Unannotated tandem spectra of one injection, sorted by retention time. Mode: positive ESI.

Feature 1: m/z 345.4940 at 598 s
- 343.4046|160
- 328.2078|98
- 327.1726|965
- 326.3277|67
- 313.1381|910
- 309.1981|123
- 308.2814|71
- 299.1610|62
- 296.1459|127
- 295.1467|1000
- 286.1710|59
- 285.2532|125
- 277.1680|129
- 253.1063|119
- 237.0319|61
- 235.1157|86
- 221.1112|58
- 203.1215|141
- 201.1081|153
- 191.1078|145
- 189.1325|87
- 187.1607|140
- 185.0779|59
- 183.0662|76
- 167.1579|85
- 161.1621|109
- 149.1326|59
- 147.0924|61

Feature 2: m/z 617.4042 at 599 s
- 602.2777|60
- 601.0272|167
- 600.1693|404
- 599.3500|151
- 599.1888|1000
- 598.7004|92
- 598.2288|234
- 597.1281|63
- 583.1992|130
- 581.2172|225
- 580.3942|96
- 571.2710|56
- 563.2316|76
- 559.3000|56
- 557.1603|62
- 555.2686|59
- 553.1117|97
- 539.1375|62
- 460.1578|74
- 459.1461|187
- 413.0315|69
- 411.0886|70
- 410.1014|79
- 363.0187|64
- 287.0607|200
- 273.0527|97
- 271.0582|65
- 203.1595|77

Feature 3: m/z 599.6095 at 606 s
- 583.2142|321
- 582.1929|330
- 581.1730|667
- 580.3162|152
- 580.0565|257
- 565.0909|60
- 564.1084|75
- 563.0966|157
- 559.6782|63
- 554.1462|96
- 553.1176|124
- 541.2010|136
- 539.0639|135
- 538.4047|146
- 537.3270|280
- 536.9387|63
- 527.0895|63
- 523.1252|109
- 512.3825|281
- 511.3633|1000
- 510.3415|61
- 495.1378|63
- 444.3032|124
- 443.3504|207
- 335.0211|64
- 333.1031|73
- 322.9777|61
- 255.0409|93

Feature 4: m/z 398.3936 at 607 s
- 389.4095|110
- 382.1106|123
- 381.1598|93
- 380.2194|550
- 379.2415|397
- 370.1691|89
- 356.0321|221
- 355.0862|187
- 354.1747|243
- 350.9829|111
- 348.2053|93
- 342.0608|90
- 340.1989|125
- 336.1959|167
- 330.0956|167
- 298.1050|107
- 296.2461|1000
- 286.9999|102
- 284.1348|124
- 256.2073|97
- 255.1196|105
- 253.1874|485
- 229.1271|97
- 227.1035|161
- 198.8441|126
- 191.1784|92
- 187.9809|202
- 186.0039|89

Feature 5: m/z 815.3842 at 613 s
- 800.1137|50
- 799.0865|116
- 798.0941|528
- 797.1434|1000
- 796.2245|278
- 795.2555|99
- 780.1383|124
- 779.0917|182
- 778.1006|59
- 525.0596|84
- 524.1003|355
- 523.1399|34
- 522.1859|22
- 507.1035|144
- 506.0916|184

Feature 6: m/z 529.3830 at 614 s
- 513.0627|25
- 499.0071|77
- 497.9974|330
- 497.0610|1000
- 469.0543|38
- 454.0731|20
- 453.0724|121

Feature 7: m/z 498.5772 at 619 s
- 482.3472|57
- 481.3701|354
- 480.3557|1000
- 236.1295|106

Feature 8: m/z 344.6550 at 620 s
- 328.0715|93
- 327.1939|361
- 325.7425|90
- 325.0325|63
- 322.0216|92
- 313.1990|344
- 310.3345|56
- 301.2465|290
- 300.3035|973
- 299.7421|96
- 295.0519|344
- 282.2857|134
- 281.0841|62
- 267.1751|81
- 254.9129|110
- 245.0221|52
- 235.2114|122
- 232.1155|102
- 229.0691|105
- 216.9906|48
- 203.2264|87
- 191.1646|172
- 145.0842|89
- 125.0844|53
- 121.0887|124
- 120.1003|1000
- 102.1097|479
- 101.8682|53

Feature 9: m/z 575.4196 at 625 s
- 559.0478|36
- 557.9963|106
- 557.0160|373
- 555.9761|27
- 543.0657|21
- 525.0101|43
- 516.1054|22
- 515.0149|92
- 500.0167|51
- 499.0032|334
- 498.0220|281
- 487.0234|84
- 486.0199|143
- 485.0336|515
- 484.0072|82
- 482.9974|61
- 467.0029|108
- 459.0920|65
- 458.0752|299
- 457.0400|1000
- 456.1303|38
- 455.0625|80
- 443.0573|20
- 442.0676|56
- 429.0963|37

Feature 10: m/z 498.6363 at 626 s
- 484.9815|91
- 483.9944|305
- 482.2671|80
- 481.3300|342
- 480.3810|1000
- 479.1750|56
- 464.9944|22
- 454.1352|23
- 453.1780|30
- 385.2143|23
- 236.1203|53
- 200.1461|22

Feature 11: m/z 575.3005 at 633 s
- 559.6678|62
- 559.1176|203
- 558.0253|124
- 557.2757|108
- 557.0261|484
- 556.1912|140
- 555.8685|77
- 542.9258|72
- 541.0304|85
- 540.1677|73
- 538.1007|86
- 532.0992|59
- 530.0097|64
- 515.0759|198
- 500.0630|118
- 499.0477|294
- 497.9914|268
- 486.0209|129
- 485.0208|461
- 484.0327|140
- 483.0441|58
- 468.0207|63
- 467.0541|85
- 458.0472|193
- 457.0381|1000
- 455.0121|69
- 405.1733|537
- 255.1253|70

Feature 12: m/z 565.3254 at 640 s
- 507.2251|35
- 506.2104|262
- 505.2207|1000
- 447.2314|33
- 446.2486|193
- 445.2389|677
- 311.0706|34
- 296.0881|36
- 295.1010|416
- 294.1120|42
- 293.1121|388

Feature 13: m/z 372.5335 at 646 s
- 355.2701|82
- 354.3542|619
- 353.0261|24
- 346.2408|20
- 337.3029|22
- 336.2267|30
- 328.2092|28
- 307.1154|23
- 301.2153|251
- 300.2577|1000
- 298.2097|26
- 283.2184|116
- 282.1869|289
- 270.2094|21
- 265.2503|65
- 252.1952|23
- 239.1153|23
- 227.1465|25
- 187.1152|27
- 165.1155|36
- 117.1318|158
- 116.1078|881
- 109.1472|67

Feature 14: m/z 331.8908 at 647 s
- 314.1744|262
- 313.1606|1000
- 297.1696|42
- 296.1314|141
- 295.1652|616
- 278.1035|44
- 277.1090|53
- 275.0925|33
- 267.1463|55
- 257.1609|29
- 253.0689|53
- 240.2557|187
- 239.0910|34
- 235.0576|40
- 225.1769|43
- 223.0921|41
- 221.0489|39
- 203.0567|55
- 191.1251|67
- 189.1287|158
- 187.1385|107
- 185.0566|37
- 167.1758|29
- 161.0846|46
- 151.1272|29
- 147.0499|41
- 125.1333|33
- 104.9986|32

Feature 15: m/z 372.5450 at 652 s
- 369.2393|52
- 355.3185|151
- 355.0631|115
- 354.3091|477
- 353.2090|302
- 352.8496|31
- 337.2033|33
- 336.3394|36
- 335.0436|54
- 328.3229|58
- 325.0804|93
- 317.7740|60
- 311.3553|34
- 310.9894|49
- 310.3322|357
- 305.0869|30
- 301.2455|126
- 300.2356|1000
- 288.9907|34
- 284.3384|300
- 283.2342|824
- 282.2342|360
- 275.0500|95
- 270.1468|43
- 268.1642|59
- 265.2698|129
- 134.8371|47
- 116.0718|815

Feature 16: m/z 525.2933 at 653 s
- 480.0939|41
- 465.2353|47
- 423.2096|41
- 421.1418|145
- 408.1281|104
- 407.1788|383
- 397.2099|25
- 393.0875|79
- 364.0628|40
- 363.1546|166
- 361.1269|67
- 338.1210|42
- 337.1303|201
- 309.0214|65
- 295.1553|190
- 294.0500|173
- 293.0696|1000
- 279.0750|45
- 277.0692|53
- 250.0736|30
- 249.0501|84
- 236.0486|35
- 235.0945|87
- 195.0495|25
- 183.0204|52
- 181.0526|78
- 179.9354|107
- 152.0162|329

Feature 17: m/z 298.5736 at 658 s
- 281.3029|769
- 279.9903|344
- 279.1368|566
- 268.2581|672
- 251.2093|242
- 198.9598|221
- 187.0840|1000
- 179.9542|53

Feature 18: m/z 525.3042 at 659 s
- 465.0945|63
- 445.0864|28
- 436.3540|35
- 421.1414|179
- 407.1425|76
- 405.1729|40
- 394.1316|35
- 393.1469|159
- 380.2011|23
- 379.1035|85
- 378.1331|27
- 377.0753|45
- 363.1068|84
- 361.1418|121
- 338.1039|46
- 337.0842|285
- 309.0921|33
- 296.0242|24
- 295.1281|327
- 294.0537|123
- 293.7439|83
- 293.0875|1000
- 277.1006|102
- 266.0789|34
- 235.0848|102
- 181.0202|89
- 180.0418|85
- 152.0269|402

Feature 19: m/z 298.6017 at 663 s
- 295.2113|191
- 280.1890|159
- 279.9329|384
- 279.1534|1000
- 261.0456|114
- 254.9659|116
- 253.1464|92
- 243.0779|241
- 239.0893|182
- 237.1681|285
- 214.0524|162
- 210.9598|240
- 199.1467|106
- 196.0220|162
- 193.0243|245
- 191.2094|225
- 189.0523|190
- 188.1464|158
- 185.8656|173
- 183.0300|221
- 167.0219|344
- 158.1470|159
- 157.0843|203
- 149.1465|222
- 143.0167|96
- 109.1155|203

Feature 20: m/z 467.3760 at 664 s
- 451.4066|51
- 451.0882|40
- 433.1766|38
- 416.4594|33
- 364.1398|31
- 363.0818|87
- 355.0252|39
- 349.2061|52
- 349.0858|271
- 339.0815|41
- 335.0863|247
- 305.1520|60
- 303.1783|143
- 280.1440|44
- 279.1066|197
- 255.0867|65
- 237.1259|308
- 236.0891|1000
- 235.0953|533
- 225.0639|70
- 222.1692|49
- 221.1315|289
- 219.0692|48
- 195.0795|36
- 179.0238|217
- 177.1159|88
- 151.0232|54
- 137.0300|49

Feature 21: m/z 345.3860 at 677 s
- 328.1740|230
- 327.1783|884
- 314.1761|172
- 313.1584|662
- 309.1472|55
- 296.1863|215
- 295.1875|1000
- 285.1497|86
- 277.1648|175
- 268.1931|44
- 267.1971|117
- 263.1407|46
- 253.1439|130
- 239.1164|62
- 237.0943|137
- 235.1102|125
- 225.1070|56
- 211.1406|45
- 205.0611|54
- 203.1357|76
- 201.0980|87
- 199.0670|46
- 191.1613|180
- 189.1484|229
- 187.1373|94
- 163.1095|46
- 155.0423|47
- 149.1019|44

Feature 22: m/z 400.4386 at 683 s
- 383.2068|273
- 382.1989|1000
- 373.2189|44
- 372.1712|158
- 358.1932|29
- 357.2032|68
- 356.1837|447
- 339.1578|25
- 338.1625|83
- 333.2249|27
- 332.1861|53
- 328.1693|38
- 304.1342|26
- 302.1450|56
- 288.0935|46
- 257.2257|38
- 239.1640|57
- 231.1437|32
- 229.1630|106
- 202.1523|25
- 201.1624|270
- 200.0573|35
- 199.0963|30
- 196.0671|155
- 178.0344|55
- 144.0692|27

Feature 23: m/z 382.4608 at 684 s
- 365.1731|81
- 364.1124|144
- 341.0829|185
- 340.1285|1000
- 339.1726|180
- 338.1503|718
- 326.1801|101
- 322.1679|61
- 321.1395|126
- 315.1380|104
- 314.1224|341
- 308.1620|69
- 307.1683|235
- 303.1183|123
- 302.1617|248
- 296.1377|253
- 293.1341|63
- 290.0931|61
- 288.1111|237
- 282.1203|169
- 281.1662|238
- 279.1045|113
- 241.2057|105
- 240.0802|92
- 239.1916|333
- 238.1135|65
- 213.1654|65
- 199.1238|83

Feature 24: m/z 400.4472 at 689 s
- 383.1888|272
- 382.1836|1000
- 373.1997|38
- 372.1924|104
- 357.2244|60
- 356.1898|400
- 354.1981|32
- 340.2577|33
- 339.1306|28
- 338.1672|88
- 332.1996|68
- 328.1712|35
- 310.2115|27
- 302.1232|45
- 290.0998|25
- 257.1748|52
- 239.1962|33
- 231.1794|40
- 229.1565|73
- 227.1233|22
- 213.1163|31
- 202.1675|32
- 201.1486|172
- 200.1113|36
- 196.0759|114
- 178.0574|29
- 177.2239|35
- 145.0843|33

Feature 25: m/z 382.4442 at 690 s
- 365.1957|125
- 364.2101|341
- 363.2258|271
- 341.1517|202
- 340.1260|1000
- 339.1569|306
- 338.1712|964
- 336.1879|143
- 326.1780|114
- 321.1497|199
- 320.2234|122
- 315.1167|120
- 314.1274|549
- 307.0342|102
- 302.1270|284
- 296.0884|364
- 295.1786|96
- 293.1254|99
- 288.1497|247
- 282.0822|228
- 281.1248|220
- 268.1599|104
- 241.1516|229
- 240.1438|160
- 239.1749|575
- 227.1662|105
- 213.1432|125
- 199.0966|123

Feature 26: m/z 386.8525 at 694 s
- 370.3240|153
- 369.2653|1000
- 367.2278|77
- 360.3301|70
- 359.2328|468
- 352.3169|110
- 351.2889|231
- 343.2076|99
- 342.2299|69
- 341.2471|454
- 333.1503|63
- 326.1393|68
- 325.2708|147
- 324.2077|62
- 323.2665|396
- 309.2521|178
- 299.2013|79
- 285.2393|141
- 283.2543|159
- 253.1727|96
- 187.1334|79
- 181.1040|151
- 177.1045|120
- 163.0631|148
- 161.1047|70
- 149.1284|335
- 147.0628|91
- 135.0732|82

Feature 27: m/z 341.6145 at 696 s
- 328.9565|210
- 325.1866|203
- 324.1480|324
- 323.2364|1000
- 322.2996|674
- 304.0945|159
- 300.2695|148
- 299.1218|426
- 298.2811|558
- 283.2011|655
- 281.2305|192
- 280.2399|398
- 263.2072|728
- 245.2603|475
- 242.2709|285
- 224.9894|223
- 211.0397|341
- 203.2187|232
- 200.2063|814
- 187.1502|239
- 186.2292|191
- 179.1156|168
- 177.0464|158
- 175.0857|177
- 171.0843|198
- 156.2057|178
- 154.0537|162
- 105.0215|153

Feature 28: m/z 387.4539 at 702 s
- 377.8252|136
- 373.9636|228
- 372.1780|160
- 371.1853|215
- 369.2192|1000
- 368.0601|391
- 359.3094|848
- 351.2372|283
- 343.1595|165
- 342.0889|255
- 341.1312|215
- 329.1465|161
- 323.3150|221
- 309.2047|252
- 297.1403|244
- 285.2015|393
- 283.2711|300
- 258.8612|139
- 253.1995|171
- 229.1678|141
- 217.1872|207
- 181.1414|324
- 163.1514|179
- 159.0490|136
- 149.0930|191
- 147.0942|179
- 143.1781|154
- 135.0729|212

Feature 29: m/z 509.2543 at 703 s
- 449.1259|30
- 422.1760|239
- 421.1895|1000
- 375.2971|24
- 361.0833|56
- 295.1068|102
- 294.0511|70
- 293.0664|659
- 277.1055|43
- 239.1396|35

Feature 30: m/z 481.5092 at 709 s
- 465.3293|74
- 422.1713|25
- 421.1992|187
- 407.1006|36
- 394.0764|30
- 393.1240|207
- 361.1091|41
- 357.2061|31
- 356.1711|246
- 355.1856|1000
- 295.0446|104
- 294.0764|43
- 293.0769|311
- 283.0824|39
- 277.0754|25
- 235.0764|40
- 181.1242|25
- 179.9711|37
- 152.0179|187

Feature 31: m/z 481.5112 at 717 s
- 466.3337|53
- 465.3218|464
- 464.8057|82
- 464.3717|57
- 463.3781|197
- 463.0844|61
- 447.1885|63
- 423.1872|102
- 421.1337|843
- 411.2595|68
- 408.1535|72
- 407.1322|135
- 394.1599|52
- 393.3071|54
- 393.1205|72
- 380.1448|129
- 379.0710|734
- 356.1614|169
- 355.1480|1000
- 295.0819|221
- 294.0995|285
- 293.0917|554
- 283.1466|389
- 277.1523|72
- 235.1329|125
- 181.0368|226
- 180.0090|144
- 151.9986|804

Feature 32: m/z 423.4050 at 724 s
- 412.9028|37
- 407.1790|53
- 405.2654|202
- 404.2205|64
- 395.2804|37
- 387.1308|41
- 367.1695|43
- 365.1877|82
- 363.0686|146
- 354.1045|43
- 349.0862|80
- 347.1257|43
- 335.1028|86
- 321.0571|64
- 303.1640|35
- 299.1077|38
- 293.0147|35
- 279.0850|38
- 241.0531|51
- 239.0054|56
- 237.0745|203
- 236.1057|1000
- 235.0526|191
- 228.1549|37
- 221.0457|201
- 180.0033|40
- 179.0241|275
- 177.0916|48

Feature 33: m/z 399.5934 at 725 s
- 382.1583|1000
- 381.2686|167
- 380.1981|558
- 372.1689|220
- 370.1579|109
- 363.1232|98
- 357.1475|186
- 356.1608|923
- 354.1731|87
- 353.3171|98
- 352.0999|118
- 338.2143|138
- 332.1380|147
- 328.1027|96
- 300.1224|313
- 299.2118|207
- 271.1053|132
- 257.1413|242
- 229.1196|235
- 218.0357|85
- 215.1810|90
- 212.1529|92
- 209.0310|442
- 201.0984|564
- 196.0204|245
- 190.0595|199
- 182.1031|118
- 144.0539|94

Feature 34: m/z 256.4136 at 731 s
- 237.1837|96
- 233.7962|41
- 232.9336|31
- 228.0258|62
- 222.0645|21
- 219.1507|91
- 214.2097|68
- 208.9594|39
- 200.1009|209
- 191.0222|35
- 186.1440|144
- 185.0847|22
- 184.0688|79
- 183.0142|260
- 172.0472|39
- 158.1393|87
- 156.0530|41
- 149.0733|21
- 144.1057|103
- 139.1204|45
- 135.1031|89
- 130.1256|77
- 125.0156|86
- 116.0958|343
- 109.0260|23
- 107.0998|45
- 102.1001|1000
- 100.0891|104

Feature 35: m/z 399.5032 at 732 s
- 397.3965|110
- 382.1560|1000
- 381.1192|153
- 380.3272|254
- 372.1554|343
- 364.2682|89
- 356.1775|944
- 355.2336|102
- 354.1913|109
- 350.4071|121
- 343.0752|95
- 339.1018|118
- 338.1391|205
- 310.0171|90
- 304.1379|105
- 300.1221|120
- 299.1638|97
- 296.2646|91
- 287.0457|132
- 285.1584|107
- 257.1694|215
- 239.0567|100
- 231.1495|108
- 229.0627|211
- 217.1313|181
- 208.9554|105
- 196.0514|213
- 192.1197|96

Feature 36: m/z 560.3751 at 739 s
- 543.2761|330
- 542.2780|869
- 516.2379|185
- 482.2917|62
- 428.2720|316
- 427.2531|1000
- 425.2340|118
- 410.2706|156
- 409.2850|434
- 402.2929|78
- 401.2732|295
- 399.2991|160
- 393.3137|267
- 392.2729|197
- 391.3029|424
- 384.1852|70
- 383.2676|233
- 381.3450|228
- 365.3167|55
- 364.2588|88
- 349.2722|111
- 348.2350|150
- 327.2123|57
- 285.1667|138
- 281.2172|63
- 267.1262|80
- 239.1508|81
- 219.0836|58

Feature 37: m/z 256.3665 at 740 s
- 238.1261|267
- 237.2120|1000
- 233.7837|191
- 219.1416|667
- 213.0702|224
- 199.1935|152
- 198.9281|122
- 196.9785|200
- 193.0531|141
- 185.0635|232
- 183.0469|866
- 177.1332|214
- 173.0757|180
- 172.1017|142
- 171.0949|129
- 163.1247|164
- 160.0776|244
- 159.0256|298
- 158.1162|278
- 154.1156|121
- 147.0270|227
- 146.0909|117
- 145.1287|176
- 144.0344|320
- 123.1663|154
- 119.1469|124
- 102.0981|217
- 101.9249|127

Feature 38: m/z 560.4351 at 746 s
- 543.2874|160
- 542.2797|1000
- 541.4351|85
- 527.3313|69
- 516.2471|116
- 515.0601|100
- 498.2713|58
- 471.3578|61
- 428.2948|253
- 427.2708|797
- 411.3487|83
- 409.2752|443
- 402.2908|95
- 401.2666|248
- 399.2120|85
- 393.3445|132
- 392.3214|115
- 391.2901|321
- 383.2462|206
- 382.2830|74
- 381.2405|131
- 375.2698|62
- 363.2626|86
- 349.1889|119
- 285.0414|74
- 283.1425|61
- 267.1687|126
- 257.1678|76

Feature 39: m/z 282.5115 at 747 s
- 266.1858|110
- 265.2075|832
- 248.2055|134
- 247.2178|1000
- 240.2411|40
- 198.1532|54
- 191.1389|126
- 181.1999|32
- 177.1218|146
- 170.1427|28
- 167.1125|34
- 165.1718|64
- 163.1323|154
- 153.0914|44
- 151.1048|55
- 149.1283|150
- 142.0875|29
- 139.1351|37
- 137.1409|32
- 136.1095|28
- 135.1020|129
- 128.1377|28
- 125.1185|53
- 123.1321|60
- 114.0855|34
- 111.1505|63
- 109.1154|82
- 107.1200|48

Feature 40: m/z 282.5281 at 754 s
- 266.2231|91
- 265.2167|829
- 248.1798|122
- 247.2298|1000
- 226.1876|30
- 212.2270|31
- 205.2237|35
- 195.1758|34
- 191.1611|66
- 181.1581|36
- 177.1325|100
- 165.1127|67
- 163.1395|133
- 153.1115|33
- 151.1528|79
- 149.1399|170
- 142.1559|35
- 139.0968|33
- 137.1551|47
- 135.0989|154
- 128.1040|31
- 125.0968|61
- 123.1303|65
- 121.1101|87
- 114.1176|35
- 111.1494|63
- 109.1418|60
- 107.1215|35

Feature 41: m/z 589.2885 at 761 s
- 572.2139|66
- 571.2548|113
- 570.7776|27
- 570.3024|144
- 554.3884|23
- 553.2698|23
- 552.2088|42
- 531.2922|57
- 530.2622|225
- 529.2893|1000
- 528.3118|131
- 527.2923|85
- 511.3271|74
- 453.2726|27
- 433.3554|22
- 336.1578|22
- 335.1658|136
- 332.0483|35
- 318.1406|29
- 317.1227|68
- 314.0252|23
- 311.0848|292
- 296.0426|29
- 295.1587|75
- 294.0529|36
- 293.0936|278
- 277.0682|39
- 235.1371|33

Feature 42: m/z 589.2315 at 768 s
- 572.2583|99
- 571.3237|273
- 570.2914|224
- 569.4554|48
- 569.2029|144
- 554.3219|56
- 553.3910|179
- 552.1516|73
- 544.0321|55
- 531.2894|69
- 530.3256|256
- 529.3258|1000
- 528.3069|230
- 527.3464|292
- 511.3539|75
- 423.2397|186
- 417.2655|52
- 335.1886|252
- 334.1348|51
- 333.2157|73
- 322.2463|49
- 311.1402|175
- 301.1480|55
- 296.0028|51
- 295.0734|58
- 293.9641|71
- 293.0702|173
- 254.9964|64

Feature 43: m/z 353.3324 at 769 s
- 336.2382|481
- 335.1377|347
- 334.2273|161
- 334.0490|1000
- 333.0569|204
- 332.2361|376
- 328.7097|110
- 325.0859|109
- 319.1740|246
- 316.0220|183
- 309.2405|139
- 308.2094|144
- 305.2135|420
- 291.0251|254
- 289.1467|164
- 278.9593|120
- 220.9307|155
- 213.1155|161
- 205.1781|142
- 167.9329|134
- 150.0843|109

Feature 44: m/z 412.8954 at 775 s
- 396.4438|61
- 395.2892|100
- 394.2603|254
- 393.2863|1000
- 384.2496|92
- 383.3047|322
- 375.3222|83
- 365.2916|94
- 353.2620|75
- 341.2150|74
- 335.2767|39
- 327.2415|76
- 325.1492|43
- 323.2564|75
- 313.2425|55
- 287.1539|132
- 286.1039|44
- 285.1021|154
- 283.1809|118
- 281.2469|54
- 269.1967|50
- 267.0956|71
- 257.1035|43
- 251.1769|38
- 231.1175|49
- 213.0938|59
- 173.0382|39
- 147.0989|66

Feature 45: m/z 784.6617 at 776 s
- 779.4318|319
- 772.5224|236
- 767.1055|346
- 766.3767|877
- 766.0707|238
- 764.1887|1000
- 763.6481|241
- 760.3667|235
- 752.1522|318
- 749.6686|276
- 748.0657|257
- 747.3040|370
- 746.3525|369
- 745.3345|324
- 744.8851|315
- 738.8860|389
- 738.1646|315
- 736.0789|454
- 724.4946|236
- 723.1619|285
- 711.0967|287
- 676.3644|260
- 513.2418|345
- 511.2406|255
- 451.3917|254
- 371.0707|258
- 351.1692|287
- 327.0244|408

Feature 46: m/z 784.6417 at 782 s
- 782.4022|111
- 781.4702|104
- 780.3158|81
- 779.6745|65
- 779.3879|406
- 767.4082|84
- 765.8212|97
- 765.3047|147
- 763.6485|102
- 747.3664|86
- 742.2051|79
- 721.1476|82
- 699.4508|69
- 659.3099|75
- 651.3280|83
- 650.3771|125
- 650.2322|414
- 649.2762|1000
- 613.3585|95
- 600.4331|72
- 527.1569|73
- 526.0603|85
- 525.1641|131
- 425.1853|70
- 393.3120|74
- 377.2948|125
- 375.2956|87
- 275.0187|115

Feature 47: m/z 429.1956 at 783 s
- 427.2694|151
- 411.2492|456
- 410.7253|44
- 410.3244|356
- 409.2751|1000
- 393.2855|224
- 392.3064|44
- 391.2837|141
- 383.3616|89
- 381.2144|46
- 368.2468|42
- 367.2064|75
- 347.0805|78
- 341.2128|50
- 339.2076|46
- 327.1953|50
- 315.0678|91
- 309.2058|46
- 303.1606|55
- 301.1464|116
- 287.1718|54
- 285.1435|162
- 283.1391|82
- 267.1056|80
- 257.1260|98
- 255.1326|50
- 206.9286|64
- 197.0461|51

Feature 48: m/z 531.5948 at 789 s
- 513.2899|34
- 473.2772|42
- 472.2877|320
- 471.3122|1000
- 453.2959|64
- 419.2348|42
- 365.2234|69
- 336.1513|32
- 335.2120|243
- 319.2061|27
- 317.1697|21
- 305.1620|33
- 237.1263|22
- 236.1076|76
- 235.0876|34
- 221.0867|21

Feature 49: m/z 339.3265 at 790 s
- 322.2609|30
- 321.2874|1000
- 303.3038|387
- 283.2092|33
- 269.2231|59
- 265.2133|24
- 255.1885|96
- 251.1809|39
- 241.2063|97
- 227.1638|97
- 223.1666|69
- 219.1176|31
- 213.1649|97
- 209.1709|30
- 205.1714|67
- 199.1382|97
- 195.1340|62
- 191.2029|42
- 185.1685|63
- 181.1815|36
- 177.1465|48
- 171.1611|41
- 167.1481|46
- 163.1283|42
- 157.1055|31
- 153.1052|42
- 149.1559|33
- 135.1786|23

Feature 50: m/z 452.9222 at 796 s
- 314.3299|23
- 313.3308|248
- 312.3598|1000
- 310.3476|109
- 184.1619|34

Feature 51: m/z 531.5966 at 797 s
- 513.2592|28
- 473.3538|36
- 472.2897|357
- 471.2988|1000
- 453.3268|68
- 365.1676|40
- 347.2344|53
- 336.1532|39
- 335.1922|370
- 319.2561|29
- 318.1932|34
- 317.2232|27
- 237.1178|104
- 236.0999|758
- 221.0918|111
- 208.0482|31
- 207.0485|157
- 179.0382|95

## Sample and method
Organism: Fungi
Mass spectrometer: amaZon X
Preparation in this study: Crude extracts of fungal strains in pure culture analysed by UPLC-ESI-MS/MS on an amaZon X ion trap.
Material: crude extract of pure fungal culture
Method: UPLC-ESI-MS/MS, amaZon X
Setting: root endosphere isolate
Title: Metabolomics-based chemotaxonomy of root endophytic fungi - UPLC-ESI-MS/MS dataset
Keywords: Endophytes, Fungi
